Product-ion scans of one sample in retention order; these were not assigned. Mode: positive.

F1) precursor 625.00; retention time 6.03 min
mz  int
84.9602  30.9
201.0472  29.6
238.1595  18.2
240.1756  27.5
244.2066  35.8
252.1751  34.9
254.1910  23.1
256.2060  29.8
279.0940  28.8
288.1964  79.3
291.1573  65.7
310.1788  24.1
341.2082  44.3
389.2510  100.0
390.2545  18.5
441.2107  49.9
483.2720  43.9
519.2794  19.6
563.3040  66.0
564.3084  19.0
577.2842  19.5
623.3610  72.0

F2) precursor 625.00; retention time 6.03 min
mz  int
84.9601  31.1
201.0473  28.4
240.1751  24.0
244.2063  33.8
252.1761  31.1
256.2067  29.4
279.0945  26.8
288.1961  53.3
291.1577  69.4
341.2085  74.1
387.1788  23.5
389.2509  100.0
390.2552  20.2
403.1720  22.4
441.2097  37.1
461.2710  21.9
469.3310  22.8
483.2715  30.4
519.2781  19.1
563.3039  59.4
601.1895  24.6
623.3605  40.8

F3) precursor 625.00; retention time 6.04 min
mz  int
84.9599  27.3
91.0547  19.3
201.0474  22.5
240.1748  20.9
244.2064  29.3
252.1755  28.1
256.2061  29.2
266.1751  27.9
279.0946  29.2
288.1968  24.8
291.1575  52.0
341.2088  98.6
342.2118  20.1
387.1781  25.7
389.2509  97.6
403.1725  24.3
461.2721  100.0
462.2760  21.8
469.3307  25.3
483.2709  20.8
563.3038  55.5
601.1902  61.2

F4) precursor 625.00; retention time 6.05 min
mz  int
84.9597  10.6
91.0547  7.7
201.0474  10.7
222.1282  10.9
240.1741  8.0
244.2058  10.6
252.1752  9.2
254.1907  7.6
256.2064  12.2
266.1740  14.6
279.0933  10.9
291.1572  13.2
341.2079  35.4
342.2116  7.4
387.1776  7.8
389.2503  39.0
461.2715  100.0
462.2743  21.3
467.2759  7.5
563.3030  23.3
601.1884  42.9
602.1921  11.8

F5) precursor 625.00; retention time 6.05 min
mz  int
84.9599  6.8
91.0545  4.4
134.0601  4.5
183.1378  5.3
201.0475  6.7
222.1277  12.4
240.1742  5.1
244.2055  5.6
252.1748  5.4
254.1909  5.4
256.2065  7.2
266.1758  8.6
279.0939  6.6
341.2084  16.3
389.2509  25.0
461.2719  100.0
462.2756  21.5
467.2763  7.9
508.2833  5.9
563.3039  11.9
601.1892  42.6
602.1919  10.7

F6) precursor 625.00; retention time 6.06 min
mz  int
84.9602  7.0
183.1384  6.4
201.0471  6.2
222.1278  20.1
240.1750  6.4
244.2061  5.2
252.1749  4.9
254.1918  7.6
256.2067  6.3
266.1769  5.2
279.0937  5.9
341.2083  8.6
389.2510  25.8
390.2543  4.5
414.1918  5.7
461.2722  100.0
462.2761  21.5
467.2760  8.1
508.2847  8.5
563.3036  11.4
601.1895  57.1
602.1931  16.8

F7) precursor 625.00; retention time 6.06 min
mz  int
84.9600  9.0
201.0473  8.5
222.1281  37.2
223.1320  8.1
240.1753  9.8
253.1945  9.2
254.1915  16.1
256.2060  8.8
271.2073  13.3
356.2224  20.2
389.2511  33.3
398.1971  8.7
413.3054  8.0
414.1921  7.8
431.3152  11.6
461.2726  100.0
462.2760  21.1
467.2758  10.8
508.2852  16.2
563.3035  14.1
601.1898  95.7
602.1936  27.5

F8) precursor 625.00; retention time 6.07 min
mz  int
201.0476  11.5
222.1281  53.9
223.1332  11.2
240.1749  14.6
253.1949  19.0
254.1918  24.3
256.2071  12.7
271.2069  27.1
279.0945  12.0
356.2222  77.0
357.2241  19.2
389.2514  39.4
398.1969  41.8
413.3054  18.3
431.3161  25.3
461.2724  63.9
462.2760  12.9
508.2848  19.5
563.3045  14.9
593.3681  13.8
601.1899  100.0
602.1935  29.3

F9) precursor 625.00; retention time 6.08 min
mz  int
201.0476  7.8
222.1282  35.9
240.1750  9.1
253.1944  12.8
254.1927  15.3
256.2064  8.1
271.2061  17.2
355.1885  15.2
356.2219  100.0
357.2246  24.0
365.1931  8.6
389.2506  21.3
398.1964  61.0
399.1997  14.4
413.3051  13.0
431.3156  16.2
461.2715  16.2
508.2842  8.4
563.3051  8.1
593.3673  8.8
601.1892  38.6
602.1930  10.5

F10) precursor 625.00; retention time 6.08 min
mz  int
84.9599  6.1
201.0472  5.7
207.1044  7.0
222.1283  33.2
223.1324  6.8
240.1752  7.9
252.1751  6.4
253.1943  7.7
254.1917  9.0
256.2070  6.4
271.2065  11.5
355.1885  35.1
356.2217  100.0
357.2252  23.8
365.1931  13.0
389.2506  15.3
398.1965  72.1
399.2000  17.8
413.3049  7.3
431.3155  9.6
563.3035  6.5
601.1892  13.2

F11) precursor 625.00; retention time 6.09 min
mz  int
84.9602  6.7
201.0474  6.2
207.1044  8.5
208.1105  6.9
222.1280  47.7
223.1315  9.6
240.1743  8.3
252.1751  7.7
254.1918  6.7
256.2064  7.4
258.2221  5.6
271.2063  6.0
279.0942  5.9
355.1881  78.0
356.2202  100.0
357.2243  20.7
365.1931  15.8
389.2511  14.7
398.1962  77.1
399.2000  19.5
563.3029  8.8
607.3292  7.4

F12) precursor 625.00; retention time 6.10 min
mz  int
84.9603  5.9
201.0473  6.1
207.1046  9.7
208.1097  5.0
222.1284  48.4
223.1314  8.5
240.1746  7.0
244.2068  4.8
252.1754  5.7
256.2067  6.0
258.2216  4.9
279.0938  5.6
355.1885  100.0
356.2158  64.1
357.2238  11.8
365.1927  10.3
389.2514  10.8
398.1967  46.2
399.2005  11.9
441.2101  7.9
563.3036  7.6
607.3287  5.7

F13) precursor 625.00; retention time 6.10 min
mz  int
84.9603  5.5
201.0480  4.9
207.1046  7.9
222.1284  40.3
223.1309  7.2
240.1748  7.7
244.2068  4.5
252.1762  4.9
256.2067  5.5
258.2219  4.2
279.0941  5.0
355.1884  100.0
356.2093  39.8
357.2234  4.8
365.1929  5.5
389.2503  7.0
398.1968  23.8
399.2007  5.6
441.2099  15.7
519.2788  4.5
563.3040  6.5
607.3300  4.6

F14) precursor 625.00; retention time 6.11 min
mz  int
84.9599  6.9
201.0470  5.4
207.1051  8.5
222.1283  40.6
223.1317  7.0
240.1756  11.3
244.2068  5.1
252.1754  5.0
256.2066  7.2
258.2220  5.2
279.0942  6.1
355.1884  100.0
356.1992  26.1
356.2248  5.6
363.1783  6.5
389.2509  6.8
398.1961  13.4
441.2100  29.5
442.2127  5.9
519.2783  5.6
563.3040  7.1
607.3289  5.7

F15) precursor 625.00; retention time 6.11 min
mz  int
84.9601  10.9
201.0474  10.4
207.1046  8.3
222.1284  43.5
223.1324  8.1
240.1750  20.8
252.1755  8.6
256.2066  10.3
273.1574  10.2
279.0935  11.1
355.1885  100.0
356.1931  16.6
363.1793  10.3
389.2518  9.1
398.1963  8.8
440.2074  8.1
441.2099  47.8
442.2126  8.8
453.2105  11.7
519.2799  9.3
563.3041  9.6
607.3302  13.5

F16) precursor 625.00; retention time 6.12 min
mz  int
84.9600  25.8
152.0670  15.6
201.0471  20.7
222.1281  55.4
240.1752  51.9
242.1905  16.6
252.1759  22.8
254.1906  17.3
256.2070  26.1
258.2225  17.5
273.1588  33.8
279.0941  21.1
315.1207  18.6
355.1885  100.0
356.1917  16.3
363.1791  20.2
441.2093  69.7
453.2106  38.6
519.2781  20.5
563.3030  24.5
607.3298  55.5
608.3350  15.6

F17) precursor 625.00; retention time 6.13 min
mz  int
84.9599  30.3
134.0600  19.5
152.0684  25.9
201.0473  25.6
222.1286  38.0
240.1752  58.3
242.1902  20.7
252.1750  31.5
254.1901  19.9
256.2062  32.8
258.2217  20.5
273.1577  41.7
279.0941  28.7
315.1203  24.9
355.1886  47.0
441.2100  48.7
453.2105  56.5
519.2797  23.5
530.2967  21.0
563.3032  43.0
607.3297  100.0
608.3341  29.7

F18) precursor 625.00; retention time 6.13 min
mz  int
84.9600  25.8
134.0606  16.6
152.0681  24.0
201.0470  24.4
222.1281  17.8
240.1753  46.4
252.1749  26.4
254.1902  18.1
256.2063  25.7
258.2217  19.6
273.1579  22.9
279.0939  22.8
315.1199  16.6
355.1895  17.6
427.2671  25.0
441.2096  18.0
453.2104  41.1
530.2978  28.2
563.3036  42.7
607.3304  100.0
608.3322  26.8
621.3111  16.0

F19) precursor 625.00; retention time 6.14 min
mz  int
84.9599  26.2
133.0868  14.1
152.0690  22.6
201.0471  22.7
220.1133  14.7
240.1752  43.3
242.1904  17.9
252.1749  24.1
254.1908  23.8
256.2062  26.3
258.2230  22.4
279.0943  22.1
373.1988  18.2
427.2682  33.7
453.2100  22.5
483.2744  14.0
530.2979  35.7
530.8013  17.6
563.3043  51.0
607.3303  100.0
608.3336  25.6
621.3090  18.8

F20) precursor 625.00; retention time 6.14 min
mz  int
84.9599  36.5
152.0689  21.9
201.0474  33.3
220.1131  28.7
234.1287  26.0
240.1751  61.3
242.1903  26.5
252.1757  30.3
254.1916  37.7
256.2068  30.9
258.2217  30.7
279.0945  32.5
355.1888  20.9
373.1990  25.4
407.2404  20.0
427.2673  42.8
530.2975  46.7
563.3036  57.8
565.3182  19.5
607.3303  100.0
608.3355  26.6
621.3094  20.0

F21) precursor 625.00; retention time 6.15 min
mz  int
84.9600  41.0
115.0542  21.7
152.0682  21.2
201.0473  38.2
220.1127  36.4
234.1277  36.6
240.1754  69.9
242.1904  30.4
252.1753  34.1
254.1910  39.7
256.2062  34.6
258.2228  40.3
279.0947  39.9
373.1984  29.3
407.2419  20.7
427.2683  41.9
483.2705  20.1
505.2985  52.6
530.2973  35.0
563.3033  47.8
607.3307  100.0
608.3351  24.0

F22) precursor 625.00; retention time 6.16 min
mz  int
84.9602  21.5
91.0548  11.3
115.0545  11.9
201.0474  19.4
220.1134  17.9
234.1287  21.8
240.1748  35.9
242.1907  15.7
252.1756  18.4
254.1903  18.8
256.2057  15.6
258.2228  20.8
279.0941  19.2
373.1990  15.3
427.2674  20.0
483.2722  12.2
505.2990  100.0
506.3019  22.8
530.2996  11.2
563.3037  19.7
607.3295  51.1
608.3351  14.2

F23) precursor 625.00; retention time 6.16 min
mz  int
84.9605  10.7
183.1379  8.2
201.0468  8.0
220.1125  5.5
234.1280  6.5
240.1752  12.4
242.1909  8.7
252.1755  8.9
254.1902  8.9
256.2057  6.8
258.2224  9.8
279.0941  9.1
373.1987  7.9
427.2683  11.6
483.2726  6.3
505.2988  100.0
506.3023  23.1
519.2786  6.3
521.2724  7.1
563.3054  7.6
607.3309  26.7
608.3341  6.6

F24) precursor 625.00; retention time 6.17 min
mz  int
84.9601  7.5
183.1380  8.7
201.0467  6.5
204.0820  4.6
240.1746  7.4
242.1907  7.6
252.1751  6.4
254.1903  6.1
258.2218  7.5
279.0934  7.0
343.2078  5.9
373.1980  6.9
427.2676  10.5
483.2720  4.8
505.2979  100.0
506.3020  23.6
507.3026  4.8
519.2781  5.3
521.2720  7.3
563.3054  5.2
607.3297  17.4
608.3337  4.7

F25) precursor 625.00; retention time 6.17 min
mz  int
84.9600  9.1
183.1379  8.8
201.0472  7.7
204.0817  5.3
240.1753  7.0
242.1911  9.3
252.1756  6.0
254.1905  7.3
256.2065  5.4
258.2213  8.7
279.0942  8.5
343.2088  7.4
367.1523  4.7
373.1993  9.9
407.2440  5.5
427.2677  15.2
483.2720  5.6
505.2986  100.0
506.3020  23.0
521.2726  7.3
563.3022  4.6
607.3306  17.7

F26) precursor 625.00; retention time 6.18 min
mz  int
84.9598  14.3
152.0678  8.7
183.1379  9.2
201.0479  12.5
204.0820  7.9
240.1758  11.3
242.1907  12.8
252.1748  9.1
254.1910  13.3
256.2069  8.8
258.2220  15.3
279.0941  12.5
367.1526  11.8
373.1991  12.0
407.2446  9.6
427.2671  21.2
483.2719  9.2
505.2987  100.0
506.3029  22.0
521.2733  7.4
607.3304  28.8
608.3336  8.1

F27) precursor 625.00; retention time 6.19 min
mz  int
84.9603  33.2
91.0546  18.2
134.0602  37.6
152.0688  28.9
201.0479  32.3
240.1759  22.8
242.1919  24.7
252.1755  21.1
254.1907  34.6
256.2073  20.7
258.2220  36.2
279.0945  31.8
329.1372  34.8
367.1525  39.5
373.1993  21.3
407.2434  23.9
427.2689  36.3
483.2716  19.9
505.2985  100.0
506.3019  19.3
607.3314  65.5
608.3348  17.2

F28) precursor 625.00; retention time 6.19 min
mz  int
84.9599  31.9
91.0548  26.4
115.0546  19.4
128.0624  22.3
134.0605  76.5
151.0602  20.2
152.0683  44.1
201.0473  33.1
240.1759  25.4
242.1910  26.2
252.1756  24.1
254.1909  35.5
256.2060  20.2
258.2220  38.4
270.2211  19.6
279.0939  37.2
329.1367  100.0
367.1523  36.5
407.2440  22.5
427.2669  25.8
505.2983  37.7
607.3309  62.7

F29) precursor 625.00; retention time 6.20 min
mz  int
84.9601  15.4
91.0551  16.0
115.0543  11.2
128.0628  13.3
134.0606  46.2
152.0684  28.5
155.0862  9.5
201.0473  14.8
240.1763  9.8
242.1911  10.6
252.1753  12.2
254.1915  15.3
258.2220  18.2
270.2228  9.8
279.0942  15.0
329.1367  100.0
330.1398  16.1
367.1516  10.9
427.2689  12.6
552.3120  10.3
563.3046  9.1
607.3298  24.6

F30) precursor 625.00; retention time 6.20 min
mz  int
84.9599  9.1
91.0546  11.7
105.0341  7.6
115.0542  8.4
128.0620  8.9
134.0604  23.8
141.0699  6.5
152.0681  17.9
155.0862  8.7
183.1164  6.9
201.0469  8.6
240.1747  6.8
252.1752  8.3
254.1912  7.2
258.2220  9.7
279.0941  8.3
329.1364  100.0
330.1391  17.0
427.2673  8.0
552.3101  8.1
563.3043  6.7
607.3306  10.1

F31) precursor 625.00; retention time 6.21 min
mz  int
84.9601  6.6
91.0547  10.1
105.0340  6.6
115.0543  6.9
128.0623  7.6
134.0605  12.4
141.0701  5.8
152.0667  11.6
153.0703  5.3
155.0860  7.6
183.1169  5.9
201.0481  6.3
240.1755  5.5
252.1752  5.8
258.2217  6.9
279.0933  5.6
329.1364  100.0
330.1400  17.7
427.2668  6.4
552.3101  5.7
563.3032  6.5
607.3292  6.6

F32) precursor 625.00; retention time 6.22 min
mz  int
84.9603  5.8
91.0543  8.3
105.0340  6.7
115.0544  6.4
128.0618  7.3
134.0606  6.7
141.0697  5.0
152.0663  9.4
153.0697  4.9
155.0856  7.1
183.1168  6.1
201.0471  4.8
211.1126  5.1
252.1755  5.0
258.2227  6.5
279.0943  5.2
327.1938  5.3
329.1366  100.0
330.1398  17.6
437.2186  5.4
563.3036  5.9
607.3311  6.6

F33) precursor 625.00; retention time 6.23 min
mz  int
84.9599  6.2
91.0546  7.5
105.0339  5.2
115.0547  5.4
128.0619  6.0
134.0609  5.0
141.0698  5.3
152.0664  9.2
155.0853  5.5
183.1164  5.1
201.0476  6.0
211.1121  4.6
252.1755  5.9
254.1913  4.9
258.2218  7.4
270.2224  6.9
279.0941  5.5
329.1362  100.0
330.1398  18.1
437.2169  7.8
563.3035  5.0
607.3294  8.3

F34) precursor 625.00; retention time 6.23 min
mz  int
84.9597  8.0
91.0545  8.1
105.0339  5.0
115.0544  5.6
128.0623  6.7
134.0610  5.9
151.0612  5.6
152.0668  9.1
155.0858  6.3
201.0465  7.8
238.1595  11.9
240.1741  7.0
252.1753  8.3
254.1911  8.1
258.2222  9.7
270.2222  9.4
279.0941  8.2
329.1360  100.0
330.1401  16.8
437.2168  8.3
563.3041  5.3
607.3295  10.4

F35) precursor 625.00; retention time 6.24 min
mz  int
84.9596  13.0
91.0545  9.8
128.0616  8.8
134.0610  8.9
151.0632  10.6
152.0677  16.5
201.0469  11.3
222.1282  10.0
238.1595  41.8
240.1740  11.5
252.1747  13.7
254.1918  13.4
258.2217  18.1
270.2227  15.0
279.0936  12.1
329.1363  100.0
330.1399  17.3
349.1992  9.8
437.2172  9.0
513.2797  9.6
563.3039  9.6
607.3309  19.0

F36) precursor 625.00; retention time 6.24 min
mz  int
84.9597  22.1
91.0544  15.4
151.0619  17.0
152.0687  25.3
180.0814  20.2
201.0473  20.8
222.1279  31.3
238.1593  100.0
239.1629  20.5
240.1742  18.4
252.1745  29.9
254.1917  20.6
258.2217  28.4
270.2220  20.8
279.0928  21.9
329.1359  80.1
349.2000  16.5
390.2086  15.1
400.2121  30.6
471.3459  23.1
563.3028  16.3
607.3295  35.3

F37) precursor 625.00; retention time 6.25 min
mz  int
84.9601  21.4
151.0628  19.0
152.0677  22.0
180.0820  18.2
201.0470  17.6
222.1277  50.9
223.1330  17.3
238.1594  100.0
239.1618  18.8
240.1749  18.3
252.1750  28.6
254.1915  18.6
258.2222  28.5
270.2224  18.3
279.0938  20.7
329.1366  30.7
400.2122  48.8
453.3352  17.6
471.3468  26.3
549.3246  21.7
563.3040  17.8
607.3304  43.4

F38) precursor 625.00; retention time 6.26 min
mz  int
84.9604  25.5
151.0628  22.3
152.0685  26.5
201.0481  20.3
222.1278  91.7
223.1322  24.1
238.1596  90.9
239.1623  18.3
240.1752  25.6
252.1760  35.7
254.1912  25.0
258.2224  32.4
270.2220  18.2
279.0951  21.6
313.1786  25.6
400.2124  66.2
401.2152  17.6
471.3468  25.5
549.3244  100.0
550.3265  21.3
563.3040  23.6
607.3303  62.8

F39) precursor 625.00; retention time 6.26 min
mz  int
84.9596  10.1
151.0628  12.5
152.0689  12.9
152.1074  9.1
183.1379  8.7
201.0477  8.8
207.1045  9.2
222.1281  52.8
223.1329  11.9
238.1594  29.5
240.1751  11.6
252.1756  16.8
254.1908  12.9
258.2226  13.4
279.0938  10.2
313.1776  12.0
339.1942  8.4
400.2117  24.4
549.3246  100.0
550.3273  25.4
563.3037  12.7
607.3303  28.5

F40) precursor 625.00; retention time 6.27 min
mz  int
84.9599  7.8
151.0631  10.5
152.0689  11.2
152.1070  13.2
183.1384  9.1
201.0473  7.1
222.1281  38.6
223.1318  7.2
238.1598  16.4
240.1749  7.7
252.1756  11.6
254.1905  12.9
258.2220  10.1
279.0934  7.8
292.1889  10.1
375.2150  9.4
400.2126  10.8
437.2163  8.6
549.3246  100.0
550.3275  25.7
563.3037  10.3
607.3295  16.5

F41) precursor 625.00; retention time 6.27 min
mz  int
84.9602  8.9
124.1121  9.0
151.0632  16.2
152.0685  15.7
152.1073  22.9
183.1375  7.8
201.0474  9.5
222.1283  34.6
238.1596  18.1
240.1750  7.3
252.1761  14.7
254.1909  16.8
258.2222  10.4
279.0939  8.3
292.1886  16.7
329.1359  9.4
375.2140  15.1
437.2171  16.0
549.3249  100.0
550.3278  25.5
563.3048  9.5
607.3302  11.9

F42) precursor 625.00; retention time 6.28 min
mz  int
84.9599  15.1
124.1129  16.5
134.0602  13.1
151.0629  37.0
152.0691  38.4
152.1070  38.7
201.0478  14.7
222.1280  44.5
238.1592  29.9
252.1758  22.5
254.1909  28.1
258.2221  19.9
268.2074  13.0
279.0939  14.6
292.1887  28.5
329.1360  24.0
369.1681  11.2
375.2138  26.9
437.2173  32.6
549.3245  100.0
550.3277  25.8
607.3295  14.5

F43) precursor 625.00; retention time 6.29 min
mz  int
84.9602  31.2
124.1134  23.1
134.0603  28.9
151.0632  100.0
152.0697  96.6
152.1073  55.5
201.0481  30.6
222.1281  69.5
238.1594  49.9
252.1755  38.8
254.1906  45.3
258.2225  39.2
268.2067  27.5
270.2215  22.6
279.0938  30.6
292.1890  42.3
329.1371  55.5
375.2139  39.8
397.1620  20.8
437.2165  66.7
485.1792  24.3
549.3245  96.2

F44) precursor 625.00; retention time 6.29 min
mz  int
84.9598  26.3
134.0600  26.5
151.0629  100.0
152.0698  99.5
152.1070  29.1
201.0468  23.7
222.1282  56.8
238.1599  36.3
240.1753  19.0
252.1763  29.9
254.1906  36.4
258.2218  34.1
261.1098  22.6
268.2067  36.3
270.2208  19.2
279.0929  21.4
292.1886  20.8
329.1368  41.7
375.2139  22.3
437.2167  47.6
485.1793  22.3
549.3235  31.0

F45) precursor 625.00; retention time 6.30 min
mz  int
84.9602  27.2
91.0543  15.0
134.0602  25.6
151.0629  100.0
152.0697  93.4
201.0473  28.1
222.1279  59.6
238.1597  32.6
240.1754  19.2
242.1911  28.7
252.1750  25.1
254.1915  33.6
258.2223  36.3
261.1106  31.7
268.2062  67.4
269.2092  16.9
270.2222  23.4
279.0941  29.0
329.1368  27.5
375.2148  14.8
437.2158  27.6
485.1765  15.8

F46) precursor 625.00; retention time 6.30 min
mz  int
84.9602  28.0
134.0599  21.9
151.0625  73.7
152.0694  68.7
201.0468  23.9
222.1283  67.9
238.1593  28.4
240.1755  22.9
242.1907  30.5
252.1749  24.4
254.1909  27.4
258.2216  40.8
261.1106  38.4
268.2061  100.0
269.2091  19.0
270.2218  24.2
279.0938  29.9
331.2159  17.8
361.2858  22.7
437.2180  16.8
469.3297  25.8
487.3421  19.1

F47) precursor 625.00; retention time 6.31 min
mz  int
84.9600  26.3
134.0596  18.5
151.0626  50.3
152.0690  44.5
201.0468  26.3
222.1280  63.4
238.1596  25.6
242.1898  24.9
252.1749  23.5
254.1912  23.3
258.2220  42.9
261.1105  31.6
268.2060  100.0
269.2092  20.2
270.2203  24.6
279.0945  25.3
331.2174  18.1
361.2848  36.4
387.2333  20.8
469.3305  27.3
487.3425  22.5
607.3311  20.0

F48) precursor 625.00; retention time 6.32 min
mz  int
84.9602  34.4
134.0603  22.6
151.0625  46.9
152.0692  43.6
201.0470  32.0
204.0821  23.0
222.1278  67.0
238.1591  26.2
240.1753  22.1
242.1901  24.4
252.1762  29.3
254.1911  32.9
258.2220  73.9
261.1111  29.2
268.2062  100.0
270.2216  27.9
279.0939  32.3
361.2843  52.0
387.2328  46.1
469.3303  30.5
487.3398  28.3
607.3298  32.0

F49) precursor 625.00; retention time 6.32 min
mz  int
84.9597  35.4
151.0629  41.2
152.0685  35.3
201.0479  33.3
204.0812  23.0
222.1277  50.3
226.1602  20.1
236.1434  22.7
240.1750  25.4
252.1747  28.1
254.1909  37.8
258.2220  100.0
261.1107  20.3
266.1915  24.2
268.2061  59.3
270.2218  34.7
279.0940  34.0
349.1982  20.3
361.2849  46.7
387.2326  53.9
469.3304  21.2
607.3309  45.6

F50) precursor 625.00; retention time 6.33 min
mz  int
84.9600  32.0
91.0546  20.1
151.0634  27.0
152.0682  17.4
201.0473  32.6
204.0820  18.3
222.1284  28.9
236.1442  19.1
240.1741  16.6
252.1750  24.1
254.1911  34.8
256.2068  16.5
258.2218  100.0
259.2249  18.8
266.1901  25.2
268.2063  24.9
270.2215  27.9
279.0939  31.7
319.1939  20.0
361.2856  24.5
387.2344  32.3
607.3308  33.9

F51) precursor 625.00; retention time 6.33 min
mz  int
84.9600  35.5
91.0542  22.4
152.0672  18.5
201.0479  32.1
205.1588  17.6
222.1280  21.1
236.1445  17.5
240.1747  19.9
252.1752  32.2
254.1907  40.1
258.2220  100.0
259.2249  20.4
266.1903  33.2
270.2219  29.4
279.0932  30.3
319.1923  22.1
341.1739  23.0
349.1980  17.8
363.2135  17.2
387.2333  17.5
416.3153  18.5
607.3305  35.6

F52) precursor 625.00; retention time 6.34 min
mz  int
84.9604  39.6
91.0547  27.2
112.1124  37.2
115.0549  18.9
201.0473  38.4
238.1591  19.8
240.1745  21.3
252.1754  42.4
254.1908  43.6
258.2221  100.0
259.2248  19.3
266.1911  51.9
270.2219  37.3
279.0931  38.8
319.1921  27.7
341.1742  33.7
407.2438  23.2
416.3149  20.1
418.3320  34.8
527.2780  20.4
542.6304  20.6
607.3301  37.1

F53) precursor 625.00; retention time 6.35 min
mz  int
84.9600  50.9
91.0547  39.8
112.1124  83.1
119.0855  31.2
149.0232  35.6
201.0472  51.3
252.1752  64.6
254.1904  52.2
256.2068  28.7
258.2214  100.0
266.1904  68.8
270.2214  44.3
274.1782  36.2
279.0936  45.8
341.1726  34.8
359.2216  49.3
407.2442  32.9
418.3317  72.5
439.2327  32.9
527.2753  28.9
593.3513  70.2
607.3312  52.9

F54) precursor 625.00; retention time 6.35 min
mz  int
84.9605  21.9
91.0545  18.3
112.1123  33.7
119.0860  16.7
121.0287  17.1
149.0234  37.4
201.0471  17.8
252.1746  28.5
254.1911  21.8
258.2218  31.8
266.1898  22.7
270.2211  17.9
274.1776  17.7
279.0935  21.3
301.2160  16.1
341.2094  15.5
359.2193  36.5
418.3315  30.2
439.2318  18.2
593.3502  100.0
594.3537  27.6
607.3298  21.1

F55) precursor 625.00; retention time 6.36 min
mz  int
84.9604  10.3
112.1122  11.7
119.0860  9.9
121.0287  14.1
149.0237  34.5
151.0331  21.5
201.0467  10.8
252.1748  13.5
254.1912  12.2
258.2213  14.8
266.1918  9.9
270.2222  11.0
279.0936  11.2
359.2195  20.3
391.2093  10.5
395.0731  14.1
418.3316  11.6
439.2323  10.2
485.2883  13.2
593.3508  100.0
594.3547  28.6
607.3300  12.5

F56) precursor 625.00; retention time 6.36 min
mz  int
84.9601  8.8
119.0859  9.4
121.0289  14.7
149.0238  35.2
151.0332  41.9
201.0479  8.8
222.1284  10.2
233.1119  8.4
252.1765  9.5
254.1908  9.9
258.2217  12.1
270.2221  9.6
279.0936  8.8
339.1935  13.0
359.2194  16.1
395.0732  15.7
445.2941  8.9
485.2887  21.9
593.3510  100.0
594.3548  28.4
607.3298  10.0
609.3273  8.6

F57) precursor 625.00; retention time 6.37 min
mz  int
91.0554  12.2
119.0858  12.8
121.0291  18.7
149.0237  39.9
151.0328  88.6
222.1278  25.2
233.1121  19.1
240.1747  12.2
244.2064  14.4
254.1911  12.9
258.2225  16.0
270.2225  12.3
279.0937  12.4
339.1937  27.2
359.2193  20.6
377.1935  14.8
395.0742  16.8
445.2949  14.1
485.2885  43.3
593.3511  100.0
594.3544  26.3
607.3318  14.9

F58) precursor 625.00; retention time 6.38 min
mz  int
119.0860  13.5
149.0236  24.2
151.0328  100.0
152.0683  11.7
222.1283  41.4
233.1115  19.6
236.1442  14.6
240.1751  13.0
244.2063  17.7
254.1904  13.0
258.2217  15.3
270.2216  11.9
279.0946  11.8
339.1933  29.1
359.2188  21.0
377.1939  16.6
445.2945  11.8
485.2878  45.5
513.1366  12.0
593.3505  50.6
594.3533  13.3
607.3293  13.8

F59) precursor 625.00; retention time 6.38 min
mz  int
119.0861  15.0
133.1010  13.0
134.0603  12.8
151.0330  100.0
152.0691  21.7
201.0470  13.4
222.1284  60.2
233.1119  21.8
236.1441  19.3
240.1751  13.3
244.2060  17.0
254.1909  15.1
258.2222  17.5
270.2223  12.8
279.0944  13.1
339.1937  28.0
341.2089  15.0
359.2191  25.2
377.1953  15.1
485.2881  49.2
593.3502  25.7
607.3308  16.3

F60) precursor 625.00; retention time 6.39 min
mz  int
84.9601  18.3
119.0856  18.3
134.0601  22.1
151.0329  100.0
152.0700  40.3
222.1284  94.4
223.1323  18.7
233.1121  21.4
236.1434  33.9
240.1752  17.7
244.2066  19.6
254.1904  18.4
258.2219  25.6
270.2224  18.8
275.1652  27.1
339.1937  28.3
341.2089  37.3
351.2152  18.1
359.2180  26.4
469.3307  19.8
485.2874  53.4
607.3293  21.1

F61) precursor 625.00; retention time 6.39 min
mz  int
84.9599  21.6
121.0289  19.9
134.0604  25.5
151.0334  69.6
152.0698  42.6
201.0474  23.3
222.1283  100.0
223.1326  21.5
236.1439  52.9
252.1753  23.1
254.1911  22.8
258.2218  27.4
270.2216  22.4
275.1645  55.8
279.0942  22.9
341.2086  81.7
351.2168  31.9
359.2182  20.8
455.2257  47.1
469.3306  25.8
485.2865  44.2
607.3309  24.1

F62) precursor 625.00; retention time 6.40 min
mz  int
84.9600  45.0
91.0547  14.1
121.0291  15.3
121.1013  13.1
151.0329  23.4
152.0700  27.6
201.0470  15.0
222.1285  61.5
236.1443  43.0
252.1755  20.2
254.1910  15.6
258.2231  21.9
270.2225  15.5
272.2386  17.2
275.1649  47.8
279.0947  16.6
333.2071  14.4
341.2097  100.0
342.2140  19.8
351.2173  28.4
455.2263  55.1
485.2876  18.2

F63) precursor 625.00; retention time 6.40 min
mz  int
84.9600  13.4
121.0289  10.9
121.1012  9.4
152.0693  13.7
201.0474  12.1
222.1278  30.7
236.1436  31.9
252.1749  18.0
254.1908  12.0
258.2217  17.1
261.1857  8.9
270.2218  12.8
272.2377  25.1
275.1646  31.6
279.0940  12.9
333.2052  9.2
341.2088  100.0
342.2121  19.7
351.2166  18.2
455.2256  41.0
456.2292  9.6
485.2874  11.4

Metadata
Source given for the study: cover crops
Study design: Root exudates of 19 cover crop species grown hydroponically were profiled by LC-MS/MS in DIA mode. The design compares exudate chemistry across crop species, with three replicates per species plus QC, prep and water blanks.
Material: root exudate
Setting: hydroponic
Method: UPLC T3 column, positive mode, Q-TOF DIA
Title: CoverCrop RootExudates LCMS/MS DIA
MassIVE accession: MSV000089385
